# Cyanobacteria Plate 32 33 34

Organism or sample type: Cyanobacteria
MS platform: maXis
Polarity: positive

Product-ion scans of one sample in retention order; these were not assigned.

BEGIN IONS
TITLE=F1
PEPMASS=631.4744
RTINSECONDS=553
157.1032 8
172.0990 5
173.1274 5
175.1465 5
179.1120 4
208.0918 6
248.1625 6
347.2283 7
390.1999 5
615.4423 6
629.3631 6
629.3848 5
629.4603 18
631.4771 100
END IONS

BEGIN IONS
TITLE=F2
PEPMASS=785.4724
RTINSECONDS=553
141.0559 3
175.1319 3
184.0739 3
228.1506 8
343.2213 4
403.2527 4
437.2890 3
475.3044 3
579.3519 100
580.3539 34
581.3546 11
611.3262 4
782.5057 4
783.4652 10
END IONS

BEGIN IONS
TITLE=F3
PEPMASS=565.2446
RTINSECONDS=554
301.2145 10
447.2269 7
449.2378 8
461.2368 8
492.2178 10
493.2474 7
503.2422 13
521.2485 9
534.2527 7
538.2554 8
563.2309 8
563.3580 7
563.4095 8
565.2442 100
END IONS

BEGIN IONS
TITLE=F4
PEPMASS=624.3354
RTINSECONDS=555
157.0612 17
173.0568 13
213.1617 13
228.1496 31
343.2219 14
359.2209 13
403.2454 17
452.2199 15
545.2560 32
546.2550 21
573.2456 15
605.2787 16
622.0298 41
624.3375 100
END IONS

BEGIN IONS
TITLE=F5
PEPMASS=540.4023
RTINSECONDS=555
236.2378 4
252.2745 3
264.1932 14
264.2687 35
265.1964 4
265.2714 14
282.2790 5
283.2798 3
502.4958 4
520.5090 18
521.4433 3
521.5126 10
522.5137 5
540.4031 100
END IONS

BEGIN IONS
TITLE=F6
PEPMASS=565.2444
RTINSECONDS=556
119.0902 11
254.0988 14
271.2018 10
447.2069 10
452.2193 12
477.1910 10
503.2411 17
505.2414 12
521.2570 17
522.2496 12
537.2444 17
537.2799 11
563.3697 12
565.2455 100
END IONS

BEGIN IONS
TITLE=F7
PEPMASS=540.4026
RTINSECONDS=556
147.1154 1
236.2384 2
252.2708 2
256.2583 1
264.1926 18
264.2691 19
265.1980 3
265.2728 4
282.2793 2
502.4967 1
520.5093 8
521.4362 2
521.5101 5
540.4036 100
END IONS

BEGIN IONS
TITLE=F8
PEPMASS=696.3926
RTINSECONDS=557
155.0682 6
171.0635 7
172.1161 7
243.1315 7
261.1289 16
319.1173 30
491.2978 92
492.3020 24
493.3044 8
636.3326 7
692.4692 16
693.4716 42
694.4766 16
696.3920 100
END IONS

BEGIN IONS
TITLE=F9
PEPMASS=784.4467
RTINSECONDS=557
209.1168 10
219.1225 8
219.1495 9
237.1113 45
264.1544 10
309.2419 14
337.1982 10
579.3512 100
580.3536 33
581.3597 9
780.5222 20
781.5292 31
782.5240 11
784.4467 90
END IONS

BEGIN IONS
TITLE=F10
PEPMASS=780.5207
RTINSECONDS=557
175.0987 17
209.1161 47
219.1231 26
237.1110 100
238.1154 19
263.1469 38
293.1717 30
337.2007 22
363.2499 25
579.3483 70
777.4553 27
778.4592 20
778.5612 18
780.5212 73
END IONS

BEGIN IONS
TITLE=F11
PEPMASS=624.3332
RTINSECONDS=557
157.0634 12
173.0561 16
200.1637 100
201.1662 16
228.1470 13
343.2221 23
359.2191 16
403.2470 15
540.0070 15
545.2515 21
546.2589 15
558.0173 13
622.0311 93
624.3322 47
END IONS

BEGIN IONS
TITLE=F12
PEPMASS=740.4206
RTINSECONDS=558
228.1462 4
363.2506 2
407.2754 3
535.3244 100
536.3273 29
537.3270 6
567.2946 3
736.4944 2
737.4981 2
740.4207 76
END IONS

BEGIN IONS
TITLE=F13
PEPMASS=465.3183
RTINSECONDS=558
221.1929 6
242.2823 8
363.2490 6
376.1639 4
463.3433 8
465.3184 100
END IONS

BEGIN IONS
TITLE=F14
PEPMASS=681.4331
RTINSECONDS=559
173.0570 7
183.0705 6
228.1487 7
281.1711 8
295.1868 6
335.1807 8
337.1928 15
376.2305 8
586.4014 23
587.4016 11
588.4066 6
678.4454 6
679.4820 6
681.4333 100
END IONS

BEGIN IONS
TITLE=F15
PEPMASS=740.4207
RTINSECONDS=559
175.0967 2
243.1204 3
535.3253 100
536.3282 27
537.3298 6
567.2944 3
740.4216 66
END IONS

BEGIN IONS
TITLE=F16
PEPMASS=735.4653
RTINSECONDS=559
131.0709 33
175.0967 100
206.1031 71
219.1226 61
319.2271 43
363.2535 88
364.2562 25
380.1918 22
407.2797 70
408.2829 22
427.3053 58
428.3086 28
535.3250 67
733.5419 26
END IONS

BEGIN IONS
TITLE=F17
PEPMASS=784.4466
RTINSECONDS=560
132.0754 7
141.0546 15
173.1164 8
181.0455 8
247.2154 8
277.2141 11
305.1553 8
567.3160 9
579.3488 80
580.3553 38
780.5349 12
781.5121 21
782.4895 24
784.4487 100
END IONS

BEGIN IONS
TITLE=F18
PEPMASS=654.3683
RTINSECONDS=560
137.0579 7
171.0616 10
217.1059 16
273.0739 6
275.0915 32
289.0539 5
424.2190 6
447.2729 100
447.3294 7
448.2749 30
449.2790 12
479.2478 10
652.3677 84
654.3708 19
END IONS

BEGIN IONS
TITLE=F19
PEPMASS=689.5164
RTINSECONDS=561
135.0820 4
144.1016 6
161.1191 4
173.1351 4
200.1648 81
201.1675 9
206.1030 4
363.2496 4
369.1975 5
670.4885 28
671.4921 8
672.4825 4
687.5116 19
689.5159 100
END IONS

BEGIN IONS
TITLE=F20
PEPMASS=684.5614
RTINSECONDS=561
155.0792 9
156.1384 11
200.1644 100
295.1833 17
315.1953 8
335.1751 13
337.1935 14
586.4017 29
587.4058 19
667.5305 11
670.4883 25
681.4331 19
682.4321 9
684.5627 29
END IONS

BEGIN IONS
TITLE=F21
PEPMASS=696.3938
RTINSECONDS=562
199.0948 3
228.1474 3
359.2187 2
387.2495 2
403.2451 2
431.2775 2
491.2982 100
492.3031 28
493.3048 6
523.2685 3
692.4683 4
693.4709 7
694.4657 2
696.3940 64
END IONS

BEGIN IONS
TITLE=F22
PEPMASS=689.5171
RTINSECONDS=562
172.1149 7
175.0953 7
200.1651 52
201.1676 6
206.1024 33
271.1527 8
319.2251 9
363.2531 24
364.2510 7
383.2783 22
407.2780 7
670.4913 7
687.5134 15
689.5179 100
END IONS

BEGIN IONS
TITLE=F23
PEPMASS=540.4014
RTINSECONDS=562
208.2063 16
236.2363 20
252.2671 15
254.2484 8
264.1958 17
264.2702 100
265.2719 23
282.2783 17
502.4976 16
520.5099 76
521.4299 10
521.5146 30
522.4370 8
540.4047 67
END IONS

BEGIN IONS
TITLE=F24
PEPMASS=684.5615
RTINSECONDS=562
177.1163 14
198.1464 8
200.1643 100
201.1657 16
271.2669 8
272.2635 12
291.1653 9
315.2852 11
586.4053 14
667.5315 9
668.5428 9
670.4874 21
681.4320 12
684.5610 32
END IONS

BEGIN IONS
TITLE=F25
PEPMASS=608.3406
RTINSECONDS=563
136.0734 5
163.1121 6
186.1183 7
231.0701 10
268.1167 8
317.2047 6
380.1924 6
403.2448 43
404.2471 13
491.3487 6
604.4196 11
605.4208 100
606.4224 37
608.3403 54
END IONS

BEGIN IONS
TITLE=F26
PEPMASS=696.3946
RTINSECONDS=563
491.2988 100
492.3016 24
493.3043 4
523.2701 3
693.4677 3
696.3951 67
END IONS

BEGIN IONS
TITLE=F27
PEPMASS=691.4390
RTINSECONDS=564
131.0706 15
175.0962 67
200.1645 15
206.1032 73
219.1222 62
220.1296 14
237.1332 17
247.2043 12
319.2274 32
363.2533 48
383.2790 21
491.2984 43
689.4291 27
689.5168 100
END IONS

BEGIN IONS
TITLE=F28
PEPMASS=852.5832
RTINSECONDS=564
233.1540 100
234.1578 13
235.1619 3
277.1798 17
278.1825 5
549.3538 2
852.5823 32
END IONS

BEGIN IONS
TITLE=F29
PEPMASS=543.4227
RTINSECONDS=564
119.0866 2
145.1025 2
161.0907 2
208.2041 2
256.2624 2
265.2718 2
266.2729 2
540.4054 9
541.4069 11
543.4233 100
END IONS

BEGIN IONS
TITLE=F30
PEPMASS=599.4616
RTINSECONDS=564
144.1005 4
156.1379 4
185.1311 2
200.1648 100
201.1682 16
233.1880 2
277.2192 3
470.3112 3
582.4376 28
582.5177 2
583.4400 12
584.4448 3
597.3991 3
END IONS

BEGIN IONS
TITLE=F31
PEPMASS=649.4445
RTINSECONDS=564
188.0521 14
206.1017 12
217.1054 17
237.1605 12
315.1942 18
347.2210 100
348.2255 20
374.2139 12
383.2845 14
447.2745 28
646.4923 27
647.4249 16
647.4930 13
649.4482 89
END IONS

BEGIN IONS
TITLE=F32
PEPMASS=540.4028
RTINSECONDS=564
206.1065 7
208.2057 14
236.2386 19
252.2682 18
254.2462 7
264.2688 100
265.2711 22
282.2763 12
502.4959 9
520.5097 59
521.4430 16
521.5112 28
523.4435 8
540.3990 64
END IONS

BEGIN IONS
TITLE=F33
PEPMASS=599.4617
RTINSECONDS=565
145.1010 5
149.0943 4
182.1044 4
200.1646 100
201.1672 10
277.2094 4
393.2550 4
582.4348 30
582.4974 4
583.4381 13
583.5177 4
584.4363 6
597.3973 4
597.4919 7
END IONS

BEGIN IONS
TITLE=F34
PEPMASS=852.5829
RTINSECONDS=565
115.0745 9
117.0917 8
143.1084 7
175.1333 6
233.1529 100
234.1568 23
235.1614 6
277.1808 27
278.1814 11
347.2331 7
549.3505 9
849.5681 8
850.4946 7
852.5816 42
END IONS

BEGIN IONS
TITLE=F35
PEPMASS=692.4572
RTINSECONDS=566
175.0966 11
206.1028 19
219.1228 36
237.1322 11
363.2557 6
369.2026 14
370.2068 7
424.2182 10
491.2983 100
492.3012 7
689.4358 18
689.5161 19
690.4434 10
690.5187 13
END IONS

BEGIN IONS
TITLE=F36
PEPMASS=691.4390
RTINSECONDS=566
131.0695 16
175.0959 19
200.1647 36
206.1038 51
219.1232 100
237.1329 27
239.1463 17
319.2255 14
369.2037 40
370.2088 14
424.2182 29
491.2977 81
689.4358 42
689.5161 97
END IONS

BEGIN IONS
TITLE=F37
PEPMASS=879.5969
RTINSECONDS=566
160.0771 2
216.1419 100
217.1439 13
218.1377 7
879.5995 12
END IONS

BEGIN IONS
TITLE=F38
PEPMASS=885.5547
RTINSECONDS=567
117.0899 12
155.1034 10
175.1348 14
194.1395 9
216.1420 37
217.1449 20
218.1387 17
651.4186 9
669.4221 21
695.4307 14
696.4304 9
881.5977 10
882.5992 13
885.5546 100
END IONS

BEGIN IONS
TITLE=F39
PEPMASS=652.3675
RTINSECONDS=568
147.1142 3
199.0938 4
228.1490 3
315.1917 4
344.2277 3
347.2220 7
348.2253 3
387.2502 4
447.2722 100
448.2757 23
449.2755 4
479.2440 4
649.4475 4
652.3669 80
END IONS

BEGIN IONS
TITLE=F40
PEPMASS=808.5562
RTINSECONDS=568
233.1540 100
234.1572 15
235.1595 2
277.1794 20
278.1823 3
808.5562 33
END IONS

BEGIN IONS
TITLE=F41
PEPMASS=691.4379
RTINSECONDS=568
172.1150 22
200.1633 28
206.1033 54
219.1206 59
220.1233 18
231.1736 41
239.1490 97
263.1462 19
369.2046 44
424.2162 23
491.2955 38
671.4879 19
689.4349 46
689.5158 100
END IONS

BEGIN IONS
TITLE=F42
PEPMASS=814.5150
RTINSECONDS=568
117.0912 3
175.1322 5
233.1533 11
234.1564 6
235.1580 6
277.1781 5
278.1814 3
347.2278 4
549.3586 3
737.4946 3
810.5609 4
811.5007 6
812.5031 5
814.5149 100
END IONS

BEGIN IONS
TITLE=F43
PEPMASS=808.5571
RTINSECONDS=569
233.1544 100
234.1577 14
235.1574 4
277.1798 12
278.1832 3
808.5576 22
END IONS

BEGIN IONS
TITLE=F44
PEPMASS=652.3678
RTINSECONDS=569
147.1167 6
155.0675 5
217.1046 5
243.1208 5
315.1959 5
347.2239 21
348.2251 10
446.2059 5
447.2716 92
448.2726 31
449.2794 6
649.4502 8
650.4441 7
652.3688 100
END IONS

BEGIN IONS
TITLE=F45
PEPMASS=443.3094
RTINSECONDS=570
120.0826 3
147.1180 3
173.0301 6
175.0301 3
186.0364 3
188.0529 100
189.0550 18
190.0507 6
205.0790 20
363.2496 4
425.3307 2
427.3557 3
441.3531 14
443.3094 69
END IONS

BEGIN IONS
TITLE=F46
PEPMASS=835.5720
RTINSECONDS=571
216.1428 100
217.1449 14
218.1383 5
835.5703 11
END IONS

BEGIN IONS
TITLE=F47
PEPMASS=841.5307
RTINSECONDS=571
175.1330 3
216.1413 29
217.1435 17
218.1380 24
219.1421 7
625.3926 16
626.3945 8
649.4357 4
651.4072 23
652.4077 10
709.4781 3
837.5747 4
838.5782 5
841.5303 100
END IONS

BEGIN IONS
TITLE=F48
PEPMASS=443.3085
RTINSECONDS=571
109.1023 8
120.0827 9
123.0756 9
188.0526 100
189.0571 22
205.0775 22
206.0831 8
341.3018 9
363.2516 11
364.2556 9
425.3276 7
427.3512 11
441.3565 30
443.3067 75
END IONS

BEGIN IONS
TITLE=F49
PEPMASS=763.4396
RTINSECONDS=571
141.0557 10
143.0877 10
233.1537 100
234.1570 27
249.1481 7
277.1822 20
289.1389 8
303.1527 8
321.1661 46
443.2875 9
461.2117 14
465.2657 9
761.4882 13
763.4405 88
END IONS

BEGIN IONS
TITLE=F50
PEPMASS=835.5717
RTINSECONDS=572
216.1422 100
217.1446 14
218.1379 5
835.5704 11
END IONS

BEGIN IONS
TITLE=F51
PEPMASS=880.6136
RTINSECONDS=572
163.1127 10
165.0915 6
216.1418 25
219.1742 100
220.1782 16
231.1365 10
233.1876 6
234.1907 7
249.1486 28
277.2159 14
278.2191 6
281.1386 6
305.2119 32
880.6165 81
END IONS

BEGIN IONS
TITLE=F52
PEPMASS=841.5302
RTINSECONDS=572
117.0893 11
175.1318 7
216.1396 28
217.1433 17
218.1361 30
621.4161 7
625.3922 8
651.4073 18
652.4106 15
709.4719 6
825.5462 7
837.5781 8
839.5232 7
841.5308 100
END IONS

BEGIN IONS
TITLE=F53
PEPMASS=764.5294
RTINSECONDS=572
233.1544 100
234.1567 20
277.1791 22
278.1837 5
321.1688 3
764.5294 41
END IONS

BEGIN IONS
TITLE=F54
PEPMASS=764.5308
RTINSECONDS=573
233.1542 100
234.1570 22
277.1797 20
321.1660 3
764.5310 36
END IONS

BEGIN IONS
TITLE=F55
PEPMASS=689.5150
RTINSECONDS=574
131.0692 10
173.1302 8
175.0932 8
206.1006 12
213.1266 7
219.1233 14
263.1465 8
271.2069 8
353.1657 7
369.2043 11
419.2841 15
424.2098 11
687.4930 14
689.5185 100
END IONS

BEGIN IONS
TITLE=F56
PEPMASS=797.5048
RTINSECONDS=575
160.0798 2
175.1335 2
216.1415 19
217.1443 12
218.1384 16
219.1409 4
581.3660 32
582.3690 9
583.3690 4
607.3804 31
608.3846 13
609.3900 3
794.5382 2
797.5034 100
END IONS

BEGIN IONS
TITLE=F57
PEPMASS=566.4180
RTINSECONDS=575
141.0561 8
149.1002 4
153.0894 5
165.0565 6
208.2064 4
264.1924 30
265.1953 6
311.2912 4
315.1752 11
339.1765 4
397.2974 5
548.4573 4
564.3118 10
566.4171 100
END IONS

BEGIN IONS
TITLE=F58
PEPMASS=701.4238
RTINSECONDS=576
136.0990 12
161.1199 14
175.1327 12
216.1415 16
305.1369 42
306.1370 11
369.2563 13
419.2705 18
491.2988 15
492.3015 16
493.3046 14
698.3927 15
699.4771 13
701.4241 100
END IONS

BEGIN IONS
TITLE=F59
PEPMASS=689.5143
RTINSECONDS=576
131.0709 9
147.1150 8
154.1226 9
157.0649 8
206.1011 8
219.1246 18
231.1768 10
237.1309 11
239.1526 10
491.3072 10
568.4164 8
687.3950 11
687.4850 17
689.5165 100
END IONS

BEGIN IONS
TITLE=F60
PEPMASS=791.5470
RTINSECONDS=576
160.0788 3
216.1434 100
217.1455 18
218.1388 4
791.5457 12
END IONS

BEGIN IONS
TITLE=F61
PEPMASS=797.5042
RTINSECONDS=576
216.1417 19
217.1451 9
218.1381 12
219.1438 3
563.3723 2
581.3657 21
582.3689 8
607.3818 27
608.3830 9
609.3908 3
793.5499 1
794.5445 2
795.4987 2
797.5048 100
END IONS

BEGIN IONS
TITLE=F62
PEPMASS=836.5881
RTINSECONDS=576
147.0807 4
163.1120 19
193.0858 5
216.1418 21
217.1440 3
219.1753 100
220.1776 14
231.1384 3
233.1888 7
249.1491 28
250.1497 5
277.2170 10
305.2114 17
836.5893 46
END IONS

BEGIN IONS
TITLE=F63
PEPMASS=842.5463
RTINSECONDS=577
117.0921 5
157.1214 4
173.1241 4
175.1316 4
219.1709 5
220.1770 5
221.1815 3
233.1842 3
625.3912 4
781.5364 3
838.5934 9
839.5885 8
840.5240 19
842.5479 100
END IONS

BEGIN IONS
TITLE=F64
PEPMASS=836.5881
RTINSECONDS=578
117.0911 5
163.1116 19
193.0864 8
216.1421 48
217.1439 5
219.1747 100
220.1787 13
231.1375 7
233.1902 14
249.1487 28
250.1505 8
277.2148 12
305.2125 19
836.5887 71
END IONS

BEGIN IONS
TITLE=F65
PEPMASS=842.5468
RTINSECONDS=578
103.0742 8
117.0900 10
147.1132 9
173.1171 7
181.1242 6
277.2030 8
474.3203 10
651.4239 7
723.4914 6
838.5954 12
839.5372 9
839.5771 10
840.5286 32
842.5455 100
END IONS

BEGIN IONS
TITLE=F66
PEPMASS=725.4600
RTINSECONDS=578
173.1188 5
175.1312 6
181.0803 5
233.1548 11
347.2213 5
357.2326 4
375.2437 4
405.2592 4
444.2823 5
721.5160 8
722.4326 4
722.5116 7
723.4759 14
725.4603 100
END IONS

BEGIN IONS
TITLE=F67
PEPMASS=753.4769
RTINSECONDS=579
216.1412 13
217.1448 6
218.1388 11
219.1399 3
537.3403 35
538.3439 9
539.3448 2
563.3565 33
564.3583 10
565.3607 2
692.4677 1
749.5216 2
750.5215 1
753.4784 100
END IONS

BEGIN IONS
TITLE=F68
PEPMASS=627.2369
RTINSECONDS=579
299.0638 3
459.2178 6
493.1725 3
494.1879 4
503.2480 3
532.2369 3
539.1774 6
567.2150 35
568.2197 10
569.2145 9
570.2115 4
591.2599 3
592.2651 3
627.2365 100
END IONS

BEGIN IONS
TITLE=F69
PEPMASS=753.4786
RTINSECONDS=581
216.1417 12
217.1448 9
218.1388 12
219.1405 2
537.3411 39
538.3446 14
539.3455 2
563.3564 37
564.3579 13
565.3624 2
692.4711 1
749.5193 2
750.5184 1
753.4792 100
END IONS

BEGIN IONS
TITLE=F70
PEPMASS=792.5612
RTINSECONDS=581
163.1122 15
165.0907 4
193.0862 6
216.1415 56
217.1444 8
219.1748 100
220.1779 14
233.1907 7
249.1486 34
250.1525 4
277.2162 8
305.2100 13
591.2565 8
792.5620 85
END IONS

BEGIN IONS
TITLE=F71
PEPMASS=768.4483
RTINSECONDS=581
133.0840 6
141.0533 8
175.1325 8
231.1711 6
233.1844 6
286.2274 5
313.2728 7
398.2923 5
579.3239 6
764.4462 6
765.5447 8
766.4892 6
766.5569 6
768.4503 100
END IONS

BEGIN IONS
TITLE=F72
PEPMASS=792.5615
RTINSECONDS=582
163.1118 20
193.0859 8
216.1423 100
217.1455 11
218.1393 4
219.1749 100
220.1780 16
233.1889 9
249.1491 30
250.1517 5
277.2156 12
305.2123 15
591.2597 8
792.5608 57
END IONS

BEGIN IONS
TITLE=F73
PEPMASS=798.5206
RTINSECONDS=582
219.1749 4
220.1759 5
531.2363 6
559.2324 5
581.3595 6
585.4178 4
591.2560 17
592.2663 5
607.3873 4
625.3381 5
794.5660 6
795.5428 4
796.5000 38
798.5196 100
END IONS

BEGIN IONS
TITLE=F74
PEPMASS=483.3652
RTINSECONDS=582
105.0682 9
135.1174 5
150.0538 3
254.1021 4
300.2882 4
362.1888 3
378.2196 6
480.5410 5
481.2703 6
481.5513 5
483.3665 100
END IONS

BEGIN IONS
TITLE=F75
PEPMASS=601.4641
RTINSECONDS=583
123.0814 3
141.0526 3
200.1640 5
305.1805 5
316.1855 2
343.2138 3
344.2162 3
356.2130 2
369.2627 2
419.2803 2
512.3758 2
598.4290 3
599.4182 4
601.4662 100
END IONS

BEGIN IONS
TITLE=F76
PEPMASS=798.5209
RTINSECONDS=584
219.1583 11
233.1764 7
443.2701 11
581.3643 11
592.2576 13
607.3840 12
608.3895 9
665.4474 8
763.5273 8
794.5638 11
795.4995 11
795.5377 9
796.5006 100
798.5184 71
END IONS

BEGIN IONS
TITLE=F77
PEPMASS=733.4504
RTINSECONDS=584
117.0898 8
135.0781 8
141.0537 9
216.1416 100
217.1454 17
218.1358 8
335.1844 9
337.1623 46
338.1642 12
364.1741 9
419.2771 24
729.4391 8
730.4529 22
733.4506 96
END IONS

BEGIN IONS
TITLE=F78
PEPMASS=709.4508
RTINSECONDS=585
216.1415 7
217.1435 6
218.1383 6
219.1410 3
397.2942 1
493.3134 48
494.3162 12
495.3188 3
519.3292 38
520.3314 15
521.3337 3
648.4436 2
709.4506 100
END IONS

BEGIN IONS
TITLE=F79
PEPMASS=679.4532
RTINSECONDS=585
137.0593 18
141.0540 10
147.1154 6
185.1325 5
214.1367 6
233.1528 6
249.1465 10
397.2929 71
398.2962 17
407.2061 33
408.2091 8
561.4105 6
677.4583 24
679.4526 100
END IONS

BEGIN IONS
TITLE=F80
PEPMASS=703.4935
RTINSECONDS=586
160.0792 4
216.1432 100
217.1452 16
218.1392 4
307.1520 4
END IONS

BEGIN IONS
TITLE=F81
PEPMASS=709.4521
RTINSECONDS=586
211.0973 2
216.1426 9
217.1441 7
218.1392 11
219.1396 3
493.3144 62
494.3163 14
495.3215 4
519.3298 45
520.3314 17
521.3358 3
648.4458 2
706.4582 2
709.4523 100
END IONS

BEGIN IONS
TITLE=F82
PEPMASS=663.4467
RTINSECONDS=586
137.0590 17
141.0542 25
249.1490 34
267.1610 14
292.1601 10
347.2189 16
397.2950 100
398.2966 44
407.2076 34
408.2073 17
659.4039 10
660.5051 23
661.4285 14
661.5032 13
END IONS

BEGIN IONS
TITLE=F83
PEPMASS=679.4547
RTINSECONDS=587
108.0831 6
111.0425 6
137.0600 13
141.0544 24
157.1032 7
249.1462 20
267.1589 6
397.2959 100
398.2998 18
405.2618 6
407.2056 29
663.4371 8
677.4529 15
679.4540 33
END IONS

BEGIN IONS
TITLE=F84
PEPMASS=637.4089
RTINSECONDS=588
141.0527 6
173.1365 6
188.0513 5
234.1510 6
251.1611 5
313.1769 5
369.2618 6
395.2848 5
599.4291 5
619.5280 5
623.4531 5
634.4202 4
635.4200 12
637.4073 100
END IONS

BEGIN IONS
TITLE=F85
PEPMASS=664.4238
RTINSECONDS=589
216.1427 11
217.1449 6
218.1404 8
347.2185 3
395.2775 3
397.2932 4
398.2985 2
407.2038 2
449.2863 40
450.2915 10
475.3022 29
476.3091 4
477.3082 3
664.4215 100
END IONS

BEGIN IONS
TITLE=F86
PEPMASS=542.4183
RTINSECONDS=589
96.0895 5
173.0999 3
183.1749 5
242.2103 13
264.1950 17
265.1974 4
266.2780 6
369.2543 4
540.3730 4
542.4169 100
END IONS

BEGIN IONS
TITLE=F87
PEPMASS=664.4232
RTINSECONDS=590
216.1417 11
217.1445 5
218.1389 6
219.1411 1
449.2887 40
450.2909 12
451.2945 1
475.3039 26
476.3070 7
477.3087 1
604.4202 1
664.4241 100
END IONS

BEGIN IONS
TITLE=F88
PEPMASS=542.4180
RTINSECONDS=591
135.1207 2
183.1714 1
208.2113 1
224.2022 2
242.2122 6
264.1925 16
264.2697 2
265.1956 2
267.0864 2
490.8056 2
522.5203 2
539.3897 2
540.4315 2
542.4183 100
END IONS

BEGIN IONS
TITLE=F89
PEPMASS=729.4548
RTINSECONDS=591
140.0531 61
216.1414 58
224.1459 26
281.1669 31
307.1511 37
309.1975 21
310.2059 41
535.2719 24
586.4028 17
587.4091 52
588.4161 34
589.4162 16
727.4728 17
729.4548 100
END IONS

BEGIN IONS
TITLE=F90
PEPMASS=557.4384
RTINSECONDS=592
105.0686 3
131.0848 3
133.1019 5
147.1165 3
149.1300 3
157.0999 3
161.1310 3
205.1992 4
233.1888 3
307.2233 4
309.2453 7
555.3611 3
555.4248 4
557.4398 100
END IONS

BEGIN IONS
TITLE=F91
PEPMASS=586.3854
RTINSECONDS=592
141.0545 7
188.0511 7
201.1652 7
234.1554 6
313.2863 7
315.1826 8
364.2828 8
514.3316 10
515.3435 7
544.3740 25
545.3776 20
546.3691 7
584.4167 6
586.3867 100
END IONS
